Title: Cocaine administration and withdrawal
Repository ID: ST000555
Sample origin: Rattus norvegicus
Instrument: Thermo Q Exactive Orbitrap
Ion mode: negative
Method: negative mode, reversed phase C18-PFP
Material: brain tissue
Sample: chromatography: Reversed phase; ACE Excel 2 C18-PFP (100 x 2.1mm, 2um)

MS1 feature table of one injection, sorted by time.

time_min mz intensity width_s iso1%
5.75 971.4 1.2e4 3 -
5.75 300.3 1.1e4 3 -
5.75 681.4 7.2e3 2 -
5.75 429.4 7.2e3 11 -
5.75 487.4 7.1e3 9 -
5.75 856.3 2.6e4 11 -
5.75 496.4 2.4e4 3 43
5.75 675.3 1.4e4 6 -
5.75 355.5 1.3e4 4 -
5.75 354.5 1.3e4 3 -
5.75 227.2 1.1e4 12 -
5.75 685.7 7.8e3 5 -
5.75 308.4 7.8e3 9 -
5.75 753.4 6.8e3 3 -
5.76 726.7 3.3e4 8 -
5.76 593.6 2.3e4 6 -
5.76 905.5 1.9e4 10 -
5.76 930.6 1.8e4 4 -
5.76 794.3 1.6e4 3 -
5.76 365.3 1.5e4 2 -
5.76 728.7 1.4e4 2 -
5.76 843.6 1.3e4 3 -
5.76 437.6 1.3e4 3 -
5.76 786.5 9.4e3 4 56
5.76 944.5 9.1e3 4 -
5.76 904.1 9.1e3 3 -
5.76 434.4 7.9e3 5 -
5.76 955.1 7.8e3 3 -
5.76 502.5 7.0e3 6 -
5.76 838.4 6.6e3 3 -
5.77 406.8 3.4e4 3 27
5.77 315.3 2.3e4 2 -
5.77 958.1 2.1e4 6 -
5.77 906.3 1.9e4 4 -
5.77 357.2 1.4e4 7 -
5.77 921.6 9.0e3 2 -
5.77 316.3 8.5e3 2 -
5.77 343.4 8.4e3 3 -
5.77 943.3 8.1e3 4 -
5.77 564.1 7.6e3 2 -
5.77 312.4 7.4e3 5 -
5.77 607.4 6.4e3 3 41
5.77 522.4 6.4e3 3 -
5.77 602.8 5.8e3 3 -
5.77 669.6 1.0e4 8 -
5.77 923.4 9.6e3 3 -
5.77 762.8 8.8e3 3 -
5.77 313.2 8.3e3 6 -
5.77 491.4 7.5e3 5 -
5.77 841.6 7.4e3 3 -
5.77 503.5 5.5e3 5 -
5.77 814.5 5.4e3 4 -
5.78 610.7 2.5e4 7 -
5.78 501.4 1.5e4 2 -
5.78 654.7 1.4e4 2 -
5.78 879.3 1.3e4 4 -
5.78 323.4 1.3e4 2 -
5.78 762.6 1.1e4 5 -
5.78 671.2 7.7e3 5 -
5.78 671.7 7.2e3 2 -
5.78 547.4 7.1e3 2 -
5.78 769.3 7.0e3 3 62
5.78 606.6 6.9e3 4 -
5.78 986.9 5.7e3 2 -
5.78 950.6 5.5e3 3 -
5.79 892.3 2.1e4 8 -
5.79 784.7 1.7e4 3 -
5.79 692.5 1.5e4 10 -
5.79 674.8 1.3e4 6 -
5.79 239.2 1.2e4 3 -
5.79 199.1 1.2e4 6 -
5.79 698.6 1.1e4 13 -
5.79 741.4 8.0e3 6 -
5.79 945.1 7.8e3 3 -
5.79 372.1 7.7e3 2 -
5.79 956.2 2.0e4 4 -
5.79 894.0 1.5e4 7 -
5.79 700.8 1.4e4 11 -
5.79 983.1 1.2e4 3 -
5.79 505.5 1.1e4 4 -
5.79 441.1 1.0e4 4 -
5.79 705.6 1.0e4 5 -
5.79 838.7 9.7e3 3 -
5.79 699.7 8.8e3 4 -
5.79 515.5 8.2e3 4 -
5.79 800.7 7.7e3 2 -
5.79 971.8 7.5e3 6 -
5.79 607.8 6.9e3 3 50
5.79 708.6 6.8e3 7 -
5.79 818.3 6.7e3 7 -
5.80 956.8 2.5e4 8 -
5.80 896.1 2.5e4 9 -
5.80 630.7 2.4e4 6 -
5.80 789.6 2.1e4 3 -
5.80 612.0 1.9e4 12 -
5.80 855.5 1.4e4 4 -
5.80 924.2 8.8e3 6 -
5.80 966.0 7.7e3 7 -
5.80 955.6 7.5e3 3 -
5.80 677.3 6.6e3 8 -
5.80 922.3 6.3e3 7 -
5.80 964.5 5.8e3 7 -
5.80 746.2 5.4e3 3 -
5.81 727.7 2.4e4 8 -
5.81 673.7 2.4e4 2 -
5.81 478.3 2.0e4 2 -
5.81 798.3 1.6e4 7 -
5.81 904.7 1.2e4 6 -
5.81 867.2 1.1e4 6 -
5.81 443.3 1.1e4 4 -
5.81 379.3 8.9e3 2 -
5.81 408.5 8.9e3 4 -
5.81 879.9 8.4e3 2 -
5.81 967.4 8.1e3 2 -
5.81 641.6 7.6e3 4 -
5.81 816.5 7.3e3 2 -
5.81 920.1 7.3e3 8 -
5.81 438.6 7.1e3 3 -
5.81 292.2 7.0e3 2 -
5.81 713.5 6.8e3 2 -
5.81 974.3 6.1e3 5 93
5.82 291.3 1.8e4 3 -
5.82 368.8 1.4e4 3 -
5.82 942.9 1.3e4 4 59
5.82 382.9 1.2e4 3 -
5.82 925.5 1.2e4 3 -
5.82 804.6 1.0e4 5 -
5.82 909.9 8.1e3 2 -
5.82 390.9 7.7e3 2 -
5.82 682.3 7.4e3 4 -
5.82 435.5 7.1e3 4 -
5.82 583.1 6.2e3 7 -
5.82 521.6 6.2e3 12 -
5.82 684.7 5.7e3 8 -
5.82 899.4 2.7e4 3 -
5.82 396.2 1.7e4 2 -
5.82 911.3 1.7e4 7 -
5.82 724.7 1.1e4 4 -
5.82 675.9 9.3e3 10 -
5.82 273.3 6.2e3 3 -
5.82 948.1 6.2e3 3 -
5.82 628.7 6.1e3 2 -
5.83 870.5 3.5e4 9 -
5.83 957.6 2.4e4 2 -
5.83 350.1 2.0e4 3 -
5.83 806.5 1.8e4 16 -
5.83 687.4 1.7e4 4 -
5.83 689.8 1.3e4 5 -
5.83 979.0 1.2e4 8 -
5.83 680.6 1.0e4 3 -
5.83 984.3 9.4e3 2 -
5.83 686.5 8.6e3 8 -
5.83 960.9 8.2e3 5 -
5.83 695.7 7.0e3 5 -
5.83 977.8 6.8e3 6 -
5.83 776.1 5.5e3 4 -
5.83 424.3 5.3e3 3 -
5.84 913.5 1.3e4 3 -
5.84 893.3 1.3e4 5 -
5.84 555.6 1.2e4 5 -
5.84 973.1 9.9e3 7 -
5.84 757.6 9.8e3 3 -
5.84 451.6 9.5e3 8 -
5.84 793.2 9.3e3 1 -
5.84 733.6 7.0e3 8 -
5.84 398.8 2.5e4 8 -
5.84 914.7 2.2e4 2 -
5.84 869.5 2.0e4 5 -
5.84 955.0 1.5e4 5 -
5.84 926.3 1.3e4 2 -
5.84 805.5 1.0e4 3 -
5.84 523.5 9.0e3 5 -
5.84 986.1 8.6e3 5 -
5.84 979.4 8.0e3 5 -
5.85 933.6 1.6e4 3 -
5.85 837.1 1.5e4 5 -
5.85 979.9 1.3e4 5 -
5.85 745.4 1.2e4 7 36
5.85 907.9 1.0e4 3 -
5.85 341.4 9.3e3 5 -
5.85 796.5 9.0e3 10 -
5.85 961.4 8.4e3 3 -
5.85 452.5 7.2e3 3 -
5.85 384.9 6.4e3 7 -
5.85 757.9 5.6e3 2 -
5.86 895.8 3.3e4 5 -
5.86 401.8 1.6e4 4 -
5.86 829.6 1.2e4 2 -
5.86 785.6 1.1e4 5 67
5.86 970.5 8.9e3 9 -
5.86 306.3 8.3e3 9 -
5.86 355.7 7.0e3 5 -
5.86 936.3 6.7e3 4 -
5.86 471.3 6.2e3 3 -
5.86 965.2 6.2e3 9 -
5.86 679.0 6.2e3 2 -
5.86 725.6 6.1e3 5 -
5.86 839.8 5.9e3 3 -
5.86 399.7 1.8e4 3 -
5.86 692.2 1.7e4 4 -
5.86 605.9 1.3e4 5 -
5.86 676.7 1.2e4 3 -
5.86 675.5 1.2e4 3 -
5.86 654.4 1.0e4 2 -
5.86 828.6 9.8e3 4 -
5.86 744.5 8.2e3 4 -
5.86 239.1 6.9e3 5 -
5.86 537.4 6.5e3 4 -
5.86 535.5 5.5e3 10 -
5.86 563.5 5.2e3 6 -
5.87 843.6 1.6e4 2 -
5.87 811.6 1.5e4 10 -
5.87 800.6 9.2e3 5 -
5.87 918.1 9.1e3 2 -
5.87 467.6 9.0e3 4 -
5.87 731.7 8.8e3 4 -
5.87 530.6 6.1e3 5 -
5.88 688.4 1.4e4 2 -
5.88 682.7 1.3e4 9 65
5.88 799.7 1.0e4 9 -
5.88 269.4 9.7e3 2 -
5.88 511.4 8.2e3 2 -
5.88 936.6 8.2e3 3 -
5.88 714.5 7.8e3 3 -
5.88 373.9 7.0e3 3 -
5.88 934.9 6.9e3 10 -
5.88 197.1 6.8e3 11 -
5.88 655.8 6.2e3 3 -
5.88 463.7 5.6e3 9 -
5.88 896.6 2.4e4 3 -
5.88 357.1 2.3e4 3 -
5.88 903.5 1.7e4 10 -
5.88 667.5 1.4e4 2 -
5.88 374.9 1.1e4 2 -
5.88 775.7 1.0e4 3 -
5.88 879.3 9.9e3 5 -
5.88 626.7 9.4e3 5 -
5.88 925.1 8.3e3 4 -
5.88 577.6 7.5e3 8 -
5.88 653.3 7.4e3 5 -
5.88 968.4 7.2e3 4 -
5.88 390.3 7.0e3 3 -
5.88 187.1 6.8e3 2 -
5.88 229.1 6.8e3 4 -
5.88 492.4 5.6e3 5 -
5.88 967.0 5.5e3 3 -
5.88 99.0 5.4e3 2 -
5.89 957.9 3.0e4 18 -
5.89 367.3 2.9e4 3 -
5.89 913.9 2.1e4 3 -
5.89 596.1 2.0e4 4 -
5.89 812.7 1.3e4 3 37
5.89 917.0 1.3e4 4 -
5.89 920.5 1.2e4 4 -
5.89 947.0 7.6e3 12 -
5.89 678.6 7.6e3 3 -
5.89 712.7 7.1e3 5 -
5.89 923.0 6.7e3 3 -
5.89 462.4 6.0e3 3 -
5.89 753.6 5.5e3 2 -
5.89 466.4 5.5e3 3 -
5.90 373.0 2.1e4 5 -
5.90 627.5 1.8e4 6 60
5.90 897.1 1.6e4 5 -
5.90 377.2 1.3e4 3 -
5.90 710.1 1.2e4 6 -
5.90 369.5 1.1e4 4 -
5.90 698.6 9.8e3 3 -
5.90 700.5 9.1e3 5 -
5.90 881.1 7.8e3 4 -
5.90 581.9 7.7e3 2 -
5.90 763.6 5.7e3 2 -
5.91 659.7 3.5e4 3 -
5.91 347.4 3.5e4 15 -
5.91 884.6 2.9e4 5 -
5.91 398.5 2.6e4 4 -
5.91 953.8 1.8e4 12 -
5.91 908.3 1.6e4 7 -
5.91 400.1 1.4e4 2 -
5.91 893.1 1.4e4 2 -
5.91 171.1 1.3e4 5 -
5.91 368.4 1.3e4 4 -
5.91 596.6 1.1e4 5 -
5.91 693.4 1.0e4 4 -
5.91 928.0 9.8e3 4 -
5.91 965.8 7.5e3 9 -
5.91 679.5 7.2e3 2 -
5.91 383.0 6.7e3 2 -
5.91 432.6 6.6e3 3 -
5.91 730.9 6.5e3 3 -
5.91 433.4 1.9e4 3 -
5.91 610.6 1.9e4 3 -
5.91 914.9 1.8e4 3 -
5.91 640.1 1.7e4 5 -
5.91 129.0 1.5e4 21 -
5.91 946.2 1.5e4 5 -
5.91 940.2 1.3e4 3 -
5.91 979.2 1.2e4 7 -
5.91 912.6 1.1e4 2 -
5.91 699.7 9.5e3 2 -
5.91 158.2 9.2e3 3 -
5.91 938.2 9.2e3 11 -
5.91 408.6 8.5e3 3 -
5.91 423.3 8.4e3 10 -
5.91 529.2 6.5e3 3 -
5.91 918.5 6.3e3 2 -
5.91 612.9 5.7e3 3 -
5.92 556.1 1.6e4 3 38
5.92 337.4 1.3e4 5 28
5.92 421.3 1.1e4 2 -
5.92 335.3 1.0e4 5 -
5.92 946.7 8.0e3 4 -
5.92 844.7 3.6e4 3 -
5.92 309.3 2.0e4 13 -
5.92 702.6 1.7e4 15 -
5.92 830.6 1.6e4 6 -
5.92 960.0 1.3e4 8 -
5.92 879.9 1.2e4 5 -
5.92 541.8 1.2e4 2 -
5.92 213.2 1.2e4 5 -
5.92 837.5 1.1e4 4 -
5.92 435.4 8.8e3 5 -
5.92 729.6 8.4e3 14 -
5.92 757.6 8.3e3 7 -
5.92 974.1 6.6e3 6 -
5.92 324.5 6.2e3 4 -
5.92 105.1 6.1e3 9 -
5.92 951.9 5.7e3 6 -
5.93 688.2 1.7e4 3 -
5.93 785.1 1.2e4 3 -
5.93 929.3 9.5e3 7 -
5.93 434.5 9.1e3 10 -
5.93 716.4 6.8e3 3 -
5.93 935.4 5.9e3 3 -
5.94 869.9 2.6e4 3 -
5.94 352.9 2.3e4 2 -
5.94 957.3 2.2e4 3 -
5.94 868.6 2.2e4 3 -
5.94 923.4 1.2e4 3 -
5.94 706.3 9.2e3 5 -
5.94 542.9 8.2e3 3 -
5.94 506.4 7.3e3 5 -
5.94 375.3 6.3e3 6 -
5.94 681.9 6.0e3 4 -
5.94 788.8 5.8e3 4 -
5.94 715.0 5.5e3 5 -
5.95 419.6 2.2e4 4 -
5.95 942.0 1.5e4 8 -
5.95 709.5 1.3e4 13 -
5.95 912.4 1.2e4 5 -
5.95 441.4 9.6e3 5 -
5.95 927.3 8.4e3 7 -
5.95 928.9 7.5e3 5 -
5.95 677.2 6.9e3 3 -
5.95 374.4 1.2e4 2 -
5.95 907.4 1.0e4 3 -
5.95 425.4 8.8e3 4 -
5.95 494.9 7.6e3 2 -
5.95 814.4 7.2e3 2 -
5.96 894.4 2.9e4 5 -
5.96 299.3 1.7e4 4 -
5.96 728.7 1.4e4 11 -
5.96 394.9 1.2e4 2 -
5.96 562.7 1.2e4 2 -
5.96 523.4 1.0e4 12 -
5.96 389.4 9.1e3 3 -
5.96 841.5 8.1e3 7 -
5.96 597.5 8.0e3 7 -
5.96 962.0 5.6e3 2 -
5.97 914.1 2.7e4 5 -
5.97 115.0 2.1e4 18 -
5.97 791.6 1.7e4 5 -
5.97 799.6 1.4e4 4 -
5.97 405.4 1.4e4 2 -
5.97 698.8 1.1e4 4 -
5.97 854.4 9.9e3 3 -
5.97 687.0 9.1e3 4 -
5.97 407.4 8.8e3 3 -
5.97 754.7 7.6e3 5 -
5.97 367.6 6.8e3 2 -
5.97 683.5 6.4e3 4 -
5.97 547.5 5.9e3 10 -
5.97 817.6 5.8e3 10 -
5.97 555.5 2.8e4 7 -
5.97 354.9 2.8e4 2 -
5.97 897.0 2.4e4 18 -
5.97 595.0 1.8e4 5 -
5.97 956.1 1.8e4 7 -
5.97 866.4 1.8e4 3 -
5.97 631.7 1.5e4 6 -
5.97 719.6 1.4e4 7 -
5.97 364.3 1.3e4 3 -
5.97 241.2 1.1e4 5 -
5.97 818.5 1.1e4 2 -
5.97 478.4 1.1e4 1 -
5.97 762.7 1.0e4 2 -
5.97 773.2 9.3e3 3 -
5.97 939.5 8.7e3 6 -
5.97 925.0 7.7e3 3 -
5.97 803.5 7.5e3 5 -
